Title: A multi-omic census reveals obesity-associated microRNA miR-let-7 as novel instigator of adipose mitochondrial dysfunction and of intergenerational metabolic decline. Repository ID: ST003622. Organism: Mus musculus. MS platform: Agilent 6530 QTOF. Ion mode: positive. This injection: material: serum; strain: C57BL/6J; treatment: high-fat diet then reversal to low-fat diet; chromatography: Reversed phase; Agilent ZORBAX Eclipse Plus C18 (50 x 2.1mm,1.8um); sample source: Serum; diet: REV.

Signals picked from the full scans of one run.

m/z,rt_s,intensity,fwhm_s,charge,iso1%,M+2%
383.202,489,8.0e2,6,-,-,-
104.107,489,3.3e3,8,-,-,-
634.876,489,1.7e3,5,1,21,-
399.307,489,1.3e3,7,-,-,-
488.873,489,8.5e2,6,-,-,-
443.311,490,2.7e3,9,-,-,-
1042.794,490,8.1e2,4,1,34,-
899.438,490,2.4e3,6,-,-,-
566.886,490,2.0e3,6,-,-,-
455.310,490,1.3e3,4,-,-,-
385.287,490,8.8e2,6,-,-,-
998.698,490,6.8e2,11,-,-,-
430.914,490,3.4e3,6,-,-,-
362.925,490,2.9e3,5,-,-,-
427.244,490,1.9e3,3,-,-,-
485.187,490,1.7e3,7,1,32,-
702.863,490,1.6e3,5,-,-,-
509.282,490,1.5e3,5,-,-,-
838.836,490,1.5e3,5,-,-,-
770.850,490,1.4e3,4,-,-,-
906.825,490,1.2e3,4,-,-,-
216.923,490,1.1e3,8,-,-,-
227.126,491,2.6e3,8,-,-,-
498.901,491,2.5e3,4,-,-,-
427.253,491,1.7e3,4,-,-,-
270.980,491,7.2e2,4,-,-,-
294.938,491,1.7e3,5,-,-,-
900.438,491,1.5e3,5,1,61,39
135.003,491,8.2e2,9,-,-,-
787.831,491,9.3e2,2,-,-,-
983.719,491,8.0e2,7,-,-,-
941.702,491,7.8e2,6,-,-,-
293.170,492,1.6e3,2,-,-,-
515.886,492,1.0e3,1,-,-,-
379.914,492,1.0e3,2,-,-,-
455.302,492,1.7e3,4,-,-,-
311.927,492,1.2e3,3,-,-,-
396.904,492,7.8e2,2,-,-,-
273.164,492,6.8e2,5,-,-,-
331.097,492,1.4e3,2,-,-,-
663.458,492,8.9e2,4,-,-,-
620.433,492,8.6e2,2,-,-,-
175.952,493,2.4e3,3,-,-,-
181.947,493,2.2e3,2,-,-,-
619.427,493,1.0e3,5,-,-,-
158.151,493,7.8e2,3,-,-,-
771.471,493,7.5e2,4,-,-,-
413.894,493,1.3e3,2,-,-,-
349.180,493,8.5e2,4,-,-,-
337.160,493,7.3e2,5,-,-,-
727.460,493,1.0e3,5,1,41,-
259.940,493,7.8e2,2,-,-,-
335.879,493,7.0e2,1,-,-,-
162.905,494,3.4e3,2,-,-,-
261.128,494,2.8e3,4,-,-,-
227.123,494,2.6e3,7,-,-,-
575.408,494,1.1e3,3,-,-,-
305.157,494,1.1e3,4,-,-,-
685.433,494,9.7e2,6,-,-,-
456.306,494,8.2e2,8,-,-,-
165.924,494,1.9e3,2,-,-,-
173.079,494,1.1e3,4,-,-,-
105.042,494,7.9e2,6,-,-,-
82.945,494,3.0e3,1,-,-,-
531.382,494,1.3e3,3,1,39,-
233.910,494,1.2e3,2,-,-,-
487.356,494,1.1e3,4,-,-,-
218.919,495,2.1e3,1,-,-,-
284.910,495,1.0e3,2,-,-,-
902.419,495,8.7e2,2,-,-,-
379.110,495,3.8e3,1,-,-,-
135.003,495,2.1e3,1,-,-,-
447.099,495,2.1e3,1,-,-,-
420.882,495,2.1e3,1,-,-,-
352.895,495,1.8e3,2,-,-,-
556.857,495,1.7e3,1,-,-,-
118.122,495,8.2e2,2,-,-,-
411.116,495,2.1e3,2,-,-,-
488.869,495,1.7e3,2,-,-,-
692.835,495,1.5e3,2,-,-,-
624.841,495,1.4e3,2,-,-,-
399.304,495,1.4e3,4,1,29,-
194.116,495,1.3e3,4,-,-,-
1032.763,495,9.2e2,2,-,-,-
615.075,495,8.0e2,2,-,-,-
104.107,496,2.2e3,9,-,-,-
355.279,496,1.8e3,13,-,-,-
547.094,496,8.2e2,2,-,-,-
132.001,496,7.6e2,2,-,-,-
896.794,496,8.2e2,2,-,-,-
485.196,496,6.8e2,7,-,-,-
872.827,496,7.3e2,3,-,-,-
635.878,497,9.6e2,5,-,-,-
1008.812,497,8.1e2,2,-,-,-
427.245,497,6.9e2,3,-,-,-
990.786,497,9.8e2,5,-,-,-
718.839,497,8.6e2,3,-,-,-
215.125,497,3.4e3,3,-,-,-
650.850,497,1.2e3,7,-,-,-
609.283,497,8.7e2,3,-,-,-
310.913,497,8.0e2,3,-,-,-
697.085,498,2.0e3,3,-,-,-
499.906,498,8.8e2,5,-,-,-
1037.016,498,7.3e2,4,-,-,-
561.110,498,3.3e3,3,1,26,15
446.888,498,1.7e3,3,-,-,-
765.070,498,1.6e3,3,1,38,-
227.121,498,1.5e3,2,-,-,-
378.903,498,1.5e3,5,-,-,-
901.051,498,1.0e3,4,-,-,-
242.926,498,3.0e3,8,-,-,-
629.097,498,2.3e3,4,1,36,-
901.039,498,1.2e3,3,-,-,-
833.060,498,1.2e3,3,1,46,-
969.034,498,9.6e2,4,-,-,-
106.951,498,8.3e2,8,-,-,-
907.835,498,7.6e2,3,-,-,-
827.279,498,6.7e2,3,-,-,-
446.891,499,1.4e3,8,-,-,-
514.875,499,1.2e3,7,-,-,-
922.792,499,9.6e2,6,-,-,-
691.307,499,9.1e2,3,-,-,-
293.170,499,8.7e2,2,-,-,-
399.181,499,2.5e3,2,-,-,-
582.864,499,1.1e3,8,-,-,-
458.282,499,1.1e3,3,-,-,-
718.832,499,8.8e2,2,-,-,-
854.812,500,8.9e2,8,-,-,-
273.167,500,1.7e3,4,-,-,-
378.899,500,1.3e3,4,-,-,-
178.122,500,1.1e3,3,-,-,-
394.349,500,8.1e2,5,-,-,-
355.281,500,6.8e2,2,-,-,-
339.159,500,1.4e3,2,-,-,-
443.316,500,1.2e3,5,1,30,-
293.176,500,1.1e3,3,-,-,-
421.225,501,2.5e3,2,-,-,-
443.206,501,1.7e3,3,-,-,-
149.128,501,1.5e3,6,-,-,-
336.310,501,1.4e3,2,-,-,-
103.133,501,9.4e2,3,-,-,-
310.915,501,8.4e2,6,-,-,-
779.084,501,7.4e2,2,-,-,-
416.267,501,7.3e2,3,-,-,-
172.095,501,7.0e2,3,-,-,-
439.151,501,3.4e3,2,1,22,-
507.139,501,2.6e3,3,1,22,-
182.189,501,2.4e3,2,-,-,-
575.126,501,1.5e3,2,1,31,-
643.112,501,1.2e3,3,-,-,-
711.100,501,9.8e2,2,-,-,-
438.380,501,7.7e2,7,-,-,-
380.335,501,7.6e2,4,-,-,-
147.982,501,6.8e2,5,-,-,-
387.136,501,6.7e2,1,-,-,-
434.201,501,1.5e3,2,1,39,-
460.291,501,7.9e2,3,-,-,-
274.274,502,2.4e3,2,-,-,-
304.300,502,2.3e3,2,-,-,-
230.248,502,1.8e3,2,-,-,-
200.237,502,1.0e3,2,-,-,-
290.269,502,9.7e2,1,-,-,-
465.245,502,7.1e2,3,-,-,-
333.334,502,6.7e2,3,-,-,-
286.282,502,6.7e2,2,-,-,-
298.347,502,1.7e3,2,-,-,-
332.331,502,1.5e3,3,-,-,-
122.093,502,1.3e3,9,-,-,-
143.034,502,1.2e3,5,-,-,-
478.326,502,1.0e3,2,-,-,-
331.210,502,1.3e3,4,-,-,-
459.279,502,7.8e2,6,-,-,-
108.080,502,7.6e2,3,-,-,-
118.086,503,1.5e3,4,-,-,-
114.067,503,1.5e3,13,-,-,-
405.302,503,8.6e2,2,-,-,-
430.388,504,1.2e3,2,-,-,-
140.070,504,9.7e2,4,-,-,-
426.311,504,7.1e2,7,-,-,-
150.110,504,7.0e2,2,-,-,-
391.285,504,1.2e3,4,-,-,-
195.123,504,7.2e2,5,-,-,-
312.360,504,1.2e3,2,-,-,-
276.171,505,1.2e3,5,-,-,-
59.061,505,9.6e2,5,-,-,-
899.439,505,1.3e3,8,-,-,-
443.305,505,1.7e3,7,-,-,-
943.999,506,1.0e3,4,-,-,-
389.398,506,9.6e2,1,-,-,-
766.542,506,7.5e2,6,-,-,-
71.086,506,3.5e3,60,-,-,-
388.397,506,1.9e3,2,-,-,-
57.071,506,1.3e3,18,-,-,-
294.179,506,8.0e2,5,-,-,-
388.392,506,2.1e3,3,-,-,-
900.452,506,7.2e2,4,-,-,-
335.220,507,1.2e3,5,-,-,-
703.476,507,6.9e2,3,-,-,-
915.417,507,7.4e2,23,-,-,-
239.149,507,6.8e2,10,-,-,-
391.285,507,1.6e3,17,1,36,-
227.124,507,1.4e3,11,-,-,-
352.335,507,7.1e2,2,-,-,-
623.456,508,7.1e2,8,-,-,-
294.940,508,1.6e3,11,-,-,-
276.166,508,1.2e3,4,-,-,-
894.486,508,1.2e3,22,1,53,-
999.686,508,9.6e2,14,-,-,-
261.130,508,7.4e2,3,-,-,-
128.151,508,6.9e2,18,-,-,-
664.447,509,6.9e2,2,-,-,-
417.298,509,1.8e3,28,-,-,-
149.121,509,7.3e2,3,-,-,-
861.614,509,8.8e2,17,-,-,-
426.319,509,8.1e2,4,-,-,-
178.122,509,7.4e2,3,-,-,-
899.441,510,1.3e3,21,-,-,-
480.238,510,1.3e3,6,-,-,-
997.681,510,8.0e2,3,-,-,-
227.128,510,1.2e3,5,-,-,-
270.982,510,7.1e2,2,-,-,-
298.350,510,6.7e2,13,-,-,-
293.173,510,3.5e3,3,-,-,-
480.234,510,1.4e3,14,-,-,-
271.152,510,7.6e2,4,-,-,-
999.699,510,7.5e2,3,-,-,-
703.477,511,1.0e3,6,1,63,-
471.264,511,1.0e3,4,-,-,-
459.281,511,8.8e2,7,-,-,-
900.442,511,7.8e2,4,1,73,42
485.193,511,1.3e3,8,-,-,-
304.298,511,7.8e2,9,-,-,-
601.446,511,7.8e2,4,-,-,-
85.102,511,2.6e3,55,-,-,-
377.229,511,7.0e2,3,-,-,-
992.741,511,6.9e2,7,1,69,-
121.140,512,2.9e3,46,-,-,-
122.091,512,1.4e3,2,-,-,-
352.341,512,9.1e2,6,-,-,-
435.327,512,8.9e2,9,-,-,-
399.211,512,7.1e2,6,-,-,-
410.471,512,1.1e3,2,-,-,-
121.170,512,9.5e2,19,-,-,-
900.437,512,9.1e2,7,-,-,-
473.269,512,8.0e2,5,-,-,-
447.347,513,2.4e3,55,-,-,-
276.170,513,1.3e3,6,-,-,-
145.112,513,9.7e2,9,-,-,-
458.285,513,1.6e3,2,-,-,-
257.302,513,8.6e2,8,-,-,-
360.340,513,7.6e2,6,-,-,-
158.155,513,7.4e2,9,-,-,-
145.080,513,1.6e3,3,-,-,-
249.207,513,1.1e3,3,-,-,-
983.716,513,9.3e2,32,-,-,-
722.505,513,8.1e2,3,-,-,-
1013.674,513,6.7e2,8,-,-,-
271.186,514,2.1e3,3,-,-,-
135.002,514,9.0e2,15,-,-,-
455.303,514,1.8e3,4,-,-,-
352.337,514,7.9e2,4,-,-,-
678.479,514,9.4e2,3,-,-,-
685.436,514,6.9e2,8,1,68,-
340.359,515,1.7e3,3,-,-,-
149.122,515,6.8e2,3,-,-,-
293.175,515,3.7e3,66,-,-,-
997.696,515,1.0e3,20,1,67,67
443.307,516,1.6e3,8,-,-,-
557.416,516,8.5e2,6,-,-,-
195.124,516,7.9e2,7,-,-,-
149.127,516,7.6e2,3,-,-,-
257.305,516,7.0e2,2,-,-,-
276.170,516,1.1e3,10,-,-,-
100.184,516,6.8e2,5,-,-,-
122.094,517,1.4e3,6,-,-,-
103.132,517,1.2e3,3,-,-,-
273.167,517,8.3e2,5,-,-,-
459.276,517,8.2e2,11,-,-,-
147.984,517,1.1e3,14,-,-,-
426.314,518,6.7e2,3,-,-,-
256.301,518,3.6e3,11,-,-,-
178.124,518,7.2e2,2,-,-,-
458.284,519,1.5e3,13,-,-,-
100.157,519,1.3e3,20,-,-,-
145.113,519,1.0e3,2,-,-,-
443.303,519,1.6e3,15,-,-,-
448.349,519,1.0e3,6,-,-,-
352.340,519,9.2e2,23,-,-,-
435.331,519,8.7e2,8,-,-,-
471.257,519,7.8e2,3,-,-,-
242.929,519,7.7e2,2,-,-,-
114.069,520,1.1e3,7,-,-,-
261.130,520,8.4e2,4,-,-,-
999.691,520,7.2e2,22,-,-,-
450.326,520,7.0e2,2,-,-,-
365.278,520,6.7e2,4,-,-,-
294.179,520,9.5e2,23,-,-,-
229.272,520,7.5e2,13,-,-,-
342.373,520,1.9e3,14,-,-,-
178.120,520,6.8e2,2,-,-,-
271.153,521,7.8e2,4,-,-,-
685.443,521,9.3e2,2,-,-,-
145.078,521,1.7e3,4,-,-,-
360.340,521,7.2e2,2,-,-,-
664.461,521,6.8e2,2,-,-,-
294.940,522,1.1e3,8,-,-,-
294.183,522,9.1e2,9,-,-,-
435.338,522,8.4e2,2,-,-,-
257.303,522,1.1e3,12,-,-,-
128.150,522,8.6e2,4,-,-,-
263.081,522,7.0e2,3,-,-,-
167.033,522,6.8e2,15,-,-,-
340.356,522,1.9e3,5,-,-,-
766.528,522,1.0e3,21,-,-,-
145.115,522,9.1e2,5,-,-,-
480.238,523,1.5e3,7,-,-,-
158.966,523,1.2e3,3,-,-,-
438.504,523,1.0e3,3,-,-,-
535.411,523,6.8e2,3,-,-,-
217.104,523,1.4e3,9,-,-,-
383.204,524,1.4e3,5,-,-,-
501.163,524,9.5e2,30,-,-,-
121.170,524,9.0e2,6,-,-,-
135.003,524,8.2e2,8,-,-,-
435.331,524,8.8e2,3,-,-,-
455.301,525,2.2e3,11,1,36,-
342.371,525,1.6e3,7,1,28,-
469.419,525,1.2e3,3,-,-,-
1013.677,525,7.9e2,5,-,-,-
276.166,526,1.2e3,3,-,-,-
452.393,526,1.1e3,6,-,-,-
408.368,526,7.5e2,7,-,-,-
229.274,526,6.9e2,5,-,-,-
150.026,526,1.3e3,19,-,-,-
634.878,526,9.7e2,5,-,-,-
906.820,526,7.6e2,12,-,-,-
678.476,526,7.5e2,14,1,46,-
468.417,526,2.9e3,5,-,-,-
263.075,526,7.6e2,6,-,-,-
496.415,526,6.8e2,9,-,-,-
100.156,527,1.3e3,2,-,-,-
598.629,527,8.7e2,11,-,-,-
261.133,527,9.1e2,12,-,-,-
923.012,528,1.6e3,45,-,-,-
304.299,528,7.8e2,4,-,-,-
271.154,528,7.7e2,5,-,-,-
722.507,528,8.6e2,14,-,-,-
100.183,528,8.3e2,14,-,-,-
448.348,528,7.9e2,9,-,-,-
158.964,528,1.6e3,32,-,-,-
200.237,528,6.8e2,6,-,-,-
124.089,528,6.7e2,3,-,-,-
349.242,529,8.9e2,2,-,-,-
426.315,529,7.7e2,5,-,-,-
407.205,529,7.7e2,7,-,-,-
128.151,530,8.5e2,8,-,-,-
894.479,530,7.5e2,6,-,-,-
901.440,530,7.1e2,5,-,-,-
941.703,530,7.0e2,29,-,-,-
145.080,530,1.8e3,6,-,-,-
122.093,530,1.5e3,15,-,-,-
276.168,530,1.0e3,7,-,-,-
452.515,531,8.9e2,7,-,-,-
770.850,531,8.4e2,11,-,-,-
458.281,531,1.4e3,12,-,-,-
327.382,532,3.6e3,46,-,-,-
923.020,532,1.3e3,4,-,-,-
810.557,532,7.5e2,16,-,-,-
304.302,532,7.3e2,6,-,-,-
242.926,532,1.1e3,18,-,-,-
941.693,532,6.9e2,2,-,-,-
403.233,533,1.1e3,5,-,-,-
270.976,533,7.1e2,9,-,-,-
766.533,533,1.0e3,19,-,-,-
408.364,533,7.6e2,3,-,-,-
349.236,533,7.2e2,7,-,-,-
435.338,533,1.0e3,9,-,-,-
114.066,533,9.9e2,4,-,-,-
158.153,534,8.0e2,25,-,-,-
393.303,534,7.7e2,5,-,-,-
368.424,534,8.2e2,8,-,-,-
121.173,534,8.0e2,3,-,-,-
716.545,534,7.1e2,3,1,66,-
874.632,534,6.7e2,4,-,-,-
217.105,534,1.4e3,8,-,-,-
271.151,534,8.5e2,5,-,-,-
457.275,535,3.9e3,6,-,-,-
425.215,535,1.5e3,5,-,-,-
332.329,535,6.7e2,6,-,-,-
184.985,535,8.9e2,9,-,-,-
672.526,535,8.9e2,4,1,52,-
998.709,535,8.0e2,9,-,-,-
145.114,536,1.0e3,2,-,-,-
158.155,536,7.6e2,3,-,-,-
145.080,536,1.8e3,5,-,-,-
273.166,536,7.5e2,12,-,-,-
360.342,536,7.4e2,15,-,-,-
100.156,536,1.4e3,13,-,-,-
664.458,536,9.7e2,3,-,-,-
443.310,537,1.1e3,3,-,-,-
